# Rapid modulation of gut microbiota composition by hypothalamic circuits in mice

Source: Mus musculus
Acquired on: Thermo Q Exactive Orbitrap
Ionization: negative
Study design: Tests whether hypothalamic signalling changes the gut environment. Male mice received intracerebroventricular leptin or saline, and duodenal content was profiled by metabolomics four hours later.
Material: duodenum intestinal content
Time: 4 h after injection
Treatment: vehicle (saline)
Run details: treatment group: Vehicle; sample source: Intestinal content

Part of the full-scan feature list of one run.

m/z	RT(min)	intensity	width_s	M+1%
136.0528	7.58	6.2e4	33	-
114.0210	7.58	6.2e4	26	-
91.0176	7.58	5.8e4	88	-
187.0203	7.58	5.8e4	13	-
69.0094	7.58	5.2e4	33	-
115.0414	7.58	5.0e4	33	-
164.0478	7.58	4.6e4	33	-
337.0412	7.58	4.6e4	36	-
187.1096	7.58	3.9e4	29	-
297.1133	7.58	3.8e4	20	-
134.8663	7.64	7.7e5	32	-
71.0139	7.64	6.3e5	13	-
498.2893	7.64	4.4e5	16	24
305.0126	7.64	4.1e5	32	-
318.9632	7.64	3.9e5	20	-
87.0093	7.64	2.8e5	43	-
169.0517	7.64	2.7e5	39	-
320.9600	7.64	2.7e5	20	-
150.9989	7.64	1.8e5	68	-
551.1761	7.64	1.6e5	13	-
61.9863	7.64	1.2e5	26	-
153.9995	7.64	9.2e4	16	-
100.0049	7.64	8.6e4	45	-
89.0221	7.64	7.6e4	43	-
138.8613	7.64	7.4e4	26	-
138.0321	7.64	7.0e4	36	-
140.0366	7.64	7.0e4	36	-
122.0260	7.64	6.7e4	29	-
82.9465	7.64	4.4e4	39	-
281.0514	7.69	7.8e5	32	-
86.0001	7.69	6.7e5	58	-
136.8644	7.69	3.7e5	36	-
413.2771	7.69	3.1e5	13	-
147.0311	7.69	1.5e5	13	-
130.9313	7.69	1.5e5	65	-
202.1094	7.69	1.3e5	16	-
121.0308	7.69	9.5e4	52	-
250.0029	7.69	9.0e4	20	-
130.0885	7.69	7.4e4	20	-
137.0256	7.69	5.6e4	55	-
68.9953	7.75	5.0e5	20	-
192.0346	7.75	4.1e5	26	-
91.0271	7.75	2.3e5	49	-
276.0360	7.75	1.6e5	26	-
144.0031	7.75	7.3e4	62	-
155.8752	7.75	3.7e4	22	-
174.0178	7.80	9.3e5	13	-
367.0522	7.80	5.9e5	13	-
87.0094	7.80	5.2e5	16	-
304.9651	7.80	3.7e5	13	-
690.3192	7.80	3.7e5	13	-
113.0258	7.80	3.2e5	39	-
91.9906	7.80	2.5e5	16	-
336.9292	7.80	1.5e5	16	-
103.0411	7.80	1.5e5	36	-
152.9875	7.80	1.4e5	22	-
338.9263	7.80	1.2e5	16	-
167.9981	7.80	1.2e5	13	-
321.0464	7.80	9.2e4	16	-
166.0158	7.80	7.5e4	49	-
302.9679	7.85	6.9e5	16	-
243.0623	7.85	6.8e5	13	-
220.0832	7.85	6.6e5	23	-
184.9589	7.85	4.1e5	9	-
571.2882	7.85	2.9e5	16	-
311.0619	7.85	2.8e5	19	-
127.0050	7.85	1.2e5	23	-
178.0520	7.85	1.2e5	49	-
118.0061	7.85	9.9e4	62	-
175.0899	7.85	9.7e4	22	-
293.0517	7.85	9.1e4	13	-
467.3014	7.85	7.6e4	65	-
451.2676	7.85	4.5e4	19	-
71.0140	7.91	6.7e5	19	-
227.1407	7.91	5.3e5	13	-
66.0097	7.91	2.5e5	62	-
273.0201	7.91	2.5e5	36	-
250.1297	7.91	2.3e5	10	-
245.9843	7.91	2.2e5	26	-
248.0777	7.91	2.0e5	16	-
127.0163	7.91	9.3e4	49	-
91.0145	7.91	8.6e4	29	-
109.0420	7.91	7.0e4	32	-
90.9879	7.91	6.8e4	42	-
91.0129	7.91	6.7e4	55	-
453.3045	7.91	6.3e4	36	-
91.0210	7.91	6.0e4	45	-
73.9708	7.91	6.0e4	55	-
231.9319	7.96	9.0e5	13	-
283.0781	7.96	7.2e5	19	-
314.2085	7.96	6.1e5	10	-
132.9931	7.96	5.5e5	23	-
207.0516	7.96	4.7e5	16	-
190.9293	7.96	3.2e5	23	-
82.9724	7.96	3.2e5	29	-
399.2618	7.96	2.8e5	19	-
73.0296	7.96	2.2e5	13	-
83.0256	7.96	2.0e5	16	-
147.0316	7.96	1.5e5	16	-
261.1276	7.96	1.4e5	23	-
185.0231	7.96	1.3e5	10	-
146.9399	7.96	1.3e5	23	-
443.2875	7.96	1.3e5	13	-
128.0190	7.96	9.2e4	13	-
174.0418	7.96	8.5e4	13	-
132.0137	7.96	7.6e4	39	-
126.0210	7.96	7.5e4	10	-
114.0209	7.96	7.1e4	10	-
222.0269	7.96	6.9e4	16	-
144.0677	7.96	6.3e4	16	-
281.2485	7.96	6.1e4	23	-
375.2757	7.96	6.0e4	13	-
159.0672	7.96	5.8e4	13	-
313.2386	7.96	5.4e4	30	-
82.9465	7.96	5.0e4	13	-
139.0049	7.96	5.0e4	16	-
218.1038	7.96	4.5e4	13	-
269.0875	7.96	3.7e4	13	-
192.0677	7.96	3.6e4	23	-
256.0593	8.01	6.4e5	13	-
68.9960	8.01	5.3e5	29	-
215.0335	8.01	4.8e5	10	-
119.0362	8.01	4.5e5	33	-
140.9873	8.01	2.2e5	46	-
551.1754	8.01	1.9e5	13	-
101.0255	8.01	1.7e5	79	-
152.9969	8.01	1.6e5	26	-
326.2087	8.01	1.2e5	16	-
431.2325	8.01	6.4e4	26	-
178.9782	8.01	5.8e4	16	-
144.9930	8.01	5.1e4	13	-
202.0730	8.01	4.7e4	13	-
255.2328	8.01	4.1e4	39	-
304.2362	8.01	3.7e4	26	-
115.0413	8.01	2.7e4	17	-
852.5787	8.07	8.4e5	10	52
90.9894	8.07	5.0e4	17	-
327.2331	8.07	4.9e4	30	-
313.0985	8.07	3.0e4	33	-
150.0241	8.12	1.1e5	10	-
854.5950	8.18	8.3e5	17	51
255.0721	8.18	1.5e5	10	-
824.5463	8.18	1.2e5	13	52
348.1930	8.18	1.0e5	20	-
210.0705	8.18	4.4e4	13	-
496.3136	8.18	4.1e4	13	-
385.2458	8.24	7.6e5	13	-
261.1242	8.24	2.8e5	26	-
471.2827	8.24	4.1e4	20	-
484.3134	8.24	4.0e4	23	-
237.0618	8.24	2.2e4	17	-
397.2460	8.29	3.9e5	13	20
800.5475	8.29	2.7e5	13	-
514.3240	8.29	2.7e5	13	22
344.2192	8.29	2.0e5	20	20
441.2722	8.29	1.5e5	13	-
161.0466	8.29	1.3e5	17	-
456.2827	8.29	8.6e4	13	-
143.0361	8.29	7.2e4	17	-
346.1988	8.29	6.1e4	17	-
541.3350	8.29	2.5e4	13	-
78.9863	8.29	1.3e4	20	-
174.0998	8.35	9.2e5	10	-
262.1294	8.35	5.8e5	17	-
332.1651	8.35	1.8e5	13	-
89.1766	8.35	1.7e5	10	-
173.0963	8.35	7.8e4	10	-
429.2720	8.35	6.1e4	23	-
202.1093	8.35	6.1e4	32	-
742.5376	8.35	5.5e4	23	-
269.1468	8.35	4.2e4	20	-
816.5775	8.35	3.9e4	17	-
316.1881	8.35	2.3e4	13	-
528.2829	8.35	2.1e4	17	-
202.1286	8.35	1.2e4	13	-
213.1251	8.40	4.5e5	13	-
348.1778	8.40	6.8e4	23	-
217.1199	8.40	1.9e4	13	-
334.1774	8.46	2.3e5	13	-
330.2036	8.51	7.6e5	10	-
248.1141	8.51	4.1e5	19	-
188.0936	8.51	3.2e5	22	-
144.1041	8.51	2.6e5	19	-
412.2203	8.51	1.7e5	16	-
778.5636	8.51	1.4e5	13	-
397.2199	8.51	8.3e4	16	-
546.3231	8.51	7.2e4	13	-
695.3278	8.51	5.5e4	16	-
844.6112	8.51	4.3e4	19	-
296.6068	8.51	2.9e4	16	-
184.0755	8.56	7.5e5	16	7
238.1299	8.56	4.8e5	13	-
371.2303	8.56	4.0e5	16	17
211.0940	8.56	2.8e5	13	-
427.2565	8.56	2.6e5	16	-
90.9816	8.56	2.5e5	16	-
195.1013	8.56	2.2e5	13	-
176.0938	8.56	1.3e5	19	-
276.0175	8.56	1.1e5	16	-
208.1197	8.56	4.7e4	13	-
295.6093	8.61	6.0e5	22	29
296.6172	8.61	3.1e5	16	-
166.9948	8.61	2.1e5	42	-
182.9983	8.61	1.7e5	13	-
592.2249	8.61	1.1e5	13	-
91.0196	8.61	5.5e4	35	-
467.3018	8.61	5.2e4	32	-
327.0944	8.61	3.1e4	13	-
150.9927	8.61	2.6e4	22	-
91.0014	8.67	9.4e5	61	-
119.0363	8.67	6.1e5	13	-
294.6014	8.67	6.1e5	19	-
468.2828	8.67	5.6e5	13	-
68.9958	8.67	4.9e5	29	-
227.1408	8.67	3.8e5	16	-
286.1772	8.67	3.7e5	19	14
442.2673	8.67	3.1e5	10	-
101.0254	8.67	3.0e5	13	-
190.9295	8.67	2.3e5	16	-
120.0138	8.67	1.7e5	78	-
230.0258	8.67	1.6e5	13	-
372.2141	8.67	1.5e5	19	-
288.6194	8.67	1.4e5	13	-
237.0256	8.67	1.2e5	13	-
229.0063	8.67	1.2e5	29	-
184.9937	8.67	1.2e5	38	-
255.0724	8.67	1.1e5	22	-
557.3312	8.67	9.8e4	13	-
228.9826	8.67	9.0e4	26	-
134.0009	8.67	8.0e4	115	-
454.2666	8.67	7.7e4	29	-
500.3092	8.67	7.5e4	13	-
527.3191	8.67	6.9e4	26	-
117.0571	8.67	6.1e4	22	-
89.0223	8.67	5.7e4	52	-
146.9398	8.67	5.4e4	22	-
109.0420	8.67	5.2e4	23	-
138.0321	8.67	4.8e4	35	-
122.0261	8.67	4.8e4	19	-
94.0121	8.67	4.7e4	19	-
183.0557	8.67	3.2e4	22	-
181.0377	8.67	2.9e4	26	-
401.2409	8.72	9.5e5	19	17
330.2036	8.72	6.4e5	16	17
318.1495	8.72	3.5e5	13	-
233.0968	8.72	3.2e5	13	-
513.3041	8.72	2.9e5	13	-
498.2921	8.72	2.4e5	13	-
443.2511	8.72	2.2e5	19	-
293.1506	8.72	2.1e5	19	-
415.2563	8.72	2.0e5	13	-
182.9810	8.72	1.5e5	39	-
486.2927	8.72	1.4e5	13	-
456.2824	8.72	1.2e5	13	-
447.2273	8.72	9.7e4	10	-
445.2676	8.72	8.8e4	19	-
470.2994	8.72	8.3e4	26	-
131.0727	8.72	6.5e4	32	-
137.0256	8.72	3.3e4	19	-
295.2280	8.72	3.3e4	19	-
316.1880	8.77	7.4e5	13	-
343.1991	8.77	3.8e5	16	-
687.5395	8.77	2.7e5	13	-
91.0271	8.77	2.5e5	19	-
137.1057	8.77	2.1e5	32	-
124.0165	8.77	1.7e5	13	-
90.9808	8.83	2.5e5	23	-
229.1561	8.83	1.6e5	13	-
435.2253	8.83	1.2e5	13	-
91.0290	8.83	9.5e4	29	-
298.1773	8.83	8.5e4	16	-
375.2758	8.83	4.3e4	32	-
140.0365	8.83	3.7e4	26	-
450.2123	8.88	7.6e5	10	-
181.0727	8.88	5.0e5	19	-
174.0467	8.88	4.8e5	16	-
211.0022	8.88	4.5e5	16	-
393.1911	8.88	4.5e5	16	17
176.0437	8.88	3.2e5	16	-
358.1988	8.88	2.3e5	23	-
298.1064	8.88	2.3e5	16	-
401.1868	8.88	2.0e5	13	-
602.3016	8.88	1.8e5	16	-
508.2536	8.88	1.8e5	13	-
245.0967	8.88	1.7e5	13	-
99.0096	8.88	1.7e5	16	-
472.2779	8.88	1.6e5	23	-
194.0137	8.88	1.5e5	16	-
244.1192	8.88	1.3e5	16	-
150.9990	8.88	1.3e5	179	-
469.1893	8.88	1.1e5	10	-
166.0650	8.88	8.0e4	36	-
91.0162	8.88	7.5e4	35	-
138.0209	8.88	7.5e4	26	-
178.9783	8.88	6.6e4	32	-
516.3035	8.88	6.2e4	20	-
183.0052	8.88	5.4e4	29	-
121.0056	8.88	5.0e4	22	-
159.0674	8.88	4.5e4	35	-
257.8193	8.94	5.8e5	13	-
255.8223	8.94	5.8e5	13	-
423.2017	8.94	3.9e5	13	-
387.2251	8.94	3.8e5	23	-
71.0139	8.94	3.3e5	45	-
425.1635	8.94	2.6e5	13	-
136.8644	8.94	2.6e5	20	-
415.2209	8.94	2.1e5	13	-
295.6091	8.94	2.0e5	13	-
245.0071	8.94	1.8e5	13	-
389.1867	8.94	1.7e5	13	-
182.9972	8.94	1.5e5	58	-
191.0206	8.94	1.5e5	16	-
552.2829	8.94	1.5e5	16	-
425.1988	8.94	1.4e5	13	-
344.1829	8.94	1.3e5	13	-
212.9992	8.94	1.2e5	23	-
247.0040	8.94	7.3e4	16	-
394.1754	8.94	6.7e4	16	-
84.0096	8.94	6.6e4	23	-
171.0786	8.94	5.6e4	52	-
124.9563	8.94	5.1e4	26	-
118.0061	8.94	4.7e4	35	-
514.2842	8.99	5.0e5	74	-
68.9958	8.99	4.3e5	16	-
280.0860	8.99	2.8e5	23	-
316.0628	8.99	2.0e5	23	-
91.9907	8.99	7.7e4	42	-
144.9929	8.99	4.7e4	16	-
231.1353	9.05	8.5e5	13	-
566.3474	9.05	8.1e5	13	27
267.1115	9.05	3.1e5	13	-
467.2279	9.05	2.8e5	20	-
431.2515	9.05	1.9e5	23	-
188.0937	9.05	1.8e5	16	-
218.1038	9.05	9.2e4	19	-
389.2465	9.05	7.6e4	42	-
528.2855	9.10	4.5e5	10	-
116.0731	9.10	2.6e5	16	-
512.2685	9.10	1.5e5	48	-
404.1504	9.10	1.3e5	16	-
421.2095	9.10	9.6e4	26	-
254.1279	9.10	9.4e4	16	-
514.3066	9.10	6.5e4	26	-
228.0108	9.15	6.6e5	32	-
237.0918	9.15	5.9e5	16	-
154.0588	9.15	5.9e5	10	-
301.0961	9.15	5.1e5	10	-
130.9586	9.15	4.1e5	48	-
217.1199	9.15	3.8e5	19	-
208.9865	9.15	2.9e5	29	-
82.9545	9.15	2.8e5	23	-
348.1601	9.15	2.7e5	16	-
230.0073	9.15	2.6e5	29	-
429.2357	9.15	2.1e5	23	-
288.9752	9.15	2.1e5	23	-
384.1368	9.15	2.0e5	29	-
132.9557	9.15	1.7e5	16	-
150.0407	9.15	1.6e5	13	-
599.3408	9.15	1.5e5	13	-
411.1479	9.15	1.5e5	13	-
375.1710	9.15	1.4e5	16	-
435.0668	9.15	1.2e5	26	-
324.0726	9.15	1.1e5	10	-
381.2147	9.15	1.1e5	19	-
464.2278	9.15	9.9e4	23	-
204.0344	9.15	7.9e4	26	-
190.0189	9.15	7.0e4	35	-
144.9712	9.21	8.8e5	10	-
123.9506	9.21	6.6e5	10	-
125.9477	9.21	5.7e5	10	-
221.9033	9.21	5.3e5	51	-
106.9240	9.21	4.9e5	10	-
74.9404	9.21	4.5e5	10	-
248.9794	9.21	4.4e5	10	-
272.1614	9.21	4.0e5	23	-
108.9211	9.21	3.8e5	10	-
309.0763	9.21	3.7e5	10	-
301.9826	9.21	3.6e5	16	-
308.1383	9.21	3.4e5	23	-
185.0940	9.21	3.4e5	13	-
250.9764	9.21	3.0e5	10	-
91.9674	9.21	2.7e5	10	-
277.0509	9.21	2.6e5	13	-
92.9288	9.21	2.1e5	23	-
345.0532	9.21	2.0e5	10	-
145.0154	9.21	1.7e5	42	-
162.8328	9.21	1.6e5	16	-
134.8960	9.21	1.5e5	29	-
557.2939	9.21	1.5e5	16	-
187.0202	9.21	1.4e5	16	-
310.1353	9.21	1.1e5	19	-
284.1617	9.21	8.7e4	26	-
84.9766	9.21	8.3e4	23	-
153.8698	9.21	7.8e4	26	-
294.0288	9.21	7.8e4	36	-
88.9886	9.21	7.0e4	90	-
190.0416	9.26	6.7e5	13	-
192.0388	9.26	4.1e5	13	-
232.0467	9.26	3.6e5	13	-
500.2717	9.26	2.6e5	16	-
